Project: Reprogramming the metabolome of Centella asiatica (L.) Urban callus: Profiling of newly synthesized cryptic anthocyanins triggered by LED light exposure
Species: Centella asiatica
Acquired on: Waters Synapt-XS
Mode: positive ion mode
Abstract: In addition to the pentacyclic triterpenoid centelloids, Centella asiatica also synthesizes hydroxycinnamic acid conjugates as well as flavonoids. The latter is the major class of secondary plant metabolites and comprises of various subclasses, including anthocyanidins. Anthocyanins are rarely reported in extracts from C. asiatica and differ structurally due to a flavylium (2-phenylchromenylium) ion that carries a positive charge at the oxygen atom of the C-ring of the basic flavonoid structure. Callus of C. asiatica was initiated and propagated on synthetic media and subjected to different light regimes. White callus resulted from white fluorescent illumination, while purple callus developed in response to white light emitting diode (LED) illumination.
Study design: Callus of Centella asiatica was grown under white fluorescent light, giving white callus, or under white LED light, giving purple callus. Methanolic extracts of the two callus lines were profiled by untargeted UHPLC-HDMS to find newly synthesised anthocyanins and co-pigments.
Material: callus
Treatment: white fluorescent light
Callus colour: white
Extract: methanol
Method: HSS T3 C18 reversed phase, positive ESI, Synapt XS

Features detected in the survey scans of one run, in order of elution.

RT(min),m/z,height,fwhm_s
8.37,500.153,3.3e2,1
8.38,765.248,3.0e2,3
8.38,566.216,5.8e2,3
8.38,224.146,4.7e2,14
8.38,548.156,3.3e2,5
8.38,522.244,3.1e2,2
8.38,417.182,2.4e2,4
8.38,355.198,4.1e2,2
8.39,401.193,2.4e2,1
8.39,851.334,2.5e2,2
8.40,247.188,3.9e2,7
8.40,427.189,2.9e2,4
8.40,600.308,8.7e2,3
8.40,503.228,6.5e2,3
8.40,605.265,4.7e2,3
8.40,493.166,3.2e2,3
8.40,177.066,2.6e2,2
8.42,200.004,4.4e2,12
8.42,326.197,3.6e2,3
8.42,481.208,3.0e2,3
8.42,505.154,3.1e2,8
8.42,158.972,2.6e2,6
8.42,354.307,2.3e2,2
8.43,460.217,7.5e2,2
8.44,922.274,5.2e2,1
8.44,359.163,4.4e2,2
8.44,679.248,2.5e2,2
8.44,922.299,4.3e2,3
8.45,465.175,8.7e2,3
8.45,354.313,2.4e2,2
8.45,515.250,2.6e2,3
8.46,475.209,2.7e2,4
8.46,469.153,2.4e2,2
8.46,747.240,2.4e2,3
8.46,765.248,7.2e2,4
8.46,289.177,6.7e2,2
8.47,736.230,2.7e2,1
8.47,548.158,3.5e2,3
8.47,231.067,3.4e2,3
8.47,359.160,8.4e2,2
8.47,475.233,2.4e2,2
8.48,328.247,4.3e2,2
8.48,923.297,3.3e2,5
8.48,491.154,2.7e2,2
8.48,171.162,3.5e2,23
8.48,357.122,4.9e2,3
8.48,247.186,3.9e2,11
8.48,163.051,2.8e2,3
8.49,660.279,5.9e2,5
8.50,505.163,2.6e2,2
8.50,473.216,3.8e2,1
8.50,548.166,3.1e2,3
8.50,193.101,2.5e2,4
8.50,350.242,2.4e2,3
8.51,186.069,4.9e2,4
8.51,351.136,4.4e2,3
8.51,523.274,2.6e2,3
8.51,204.080,4.3e2,2
8.51,419.070,4.0e2,4
8.52,783.197,4.0e2,3
8.52,339.149,3.4e2,3
8.53,442.168,6.8e2,4
8.53,426.174,3.2e2,2
8.54,573.133,6.0e2,4
8.55,837.282,2.4e2,1
8.55,280.114,2.3e2,3
8.55,204.121,5.6e2,3
8.56,355.134,3.0e2,2
8.56,519.207,2.5e2,3
8.56,426.237,3.7e2,1
8.56,355.128,3.4e2,3
8.57,181.063,2.7e2,4
8.57,603.174,3.2e2,2
8.58,187.145,2.4e2,2
8.58,371.175,2.7e2,3
8.59,351.194,6.5e2,2
8.59,533.237,3.5e2,3
8.59,661.227,3.6e2,4
8.59,533.246,4.4e2,3
8.59,688.336,4.1e2,2
8.59,765.251,2.4e2,1
8.60,289.177,6.5e2,3
8.60,688.309,2.4e2,3
8.60,503.254,6.9e2,3
8.60,694.294,5.7e2,2
8.61,534.334,7.7e2,10
8.61,503.248,7.1e2,2
8.61,505.148,2.8e2,3
8.61,389.169,2.6e2,3
8.61,618.177,5.2e2,5
8.61,548.173,3.3e2,2
8.61,702.294,3.1e2,4
8.61,505.173,2.5e2,3
8.61,618.168,3.6e2,3
8.61,348.187,2.8e2,2
8.61,395.216,2.4e2,2
8.62,556.320,4.2e2,5
8.62,523.275,2.6e2,3
8.62,649.253,2.4e2,2
8.63,545.264,3.2e2,3
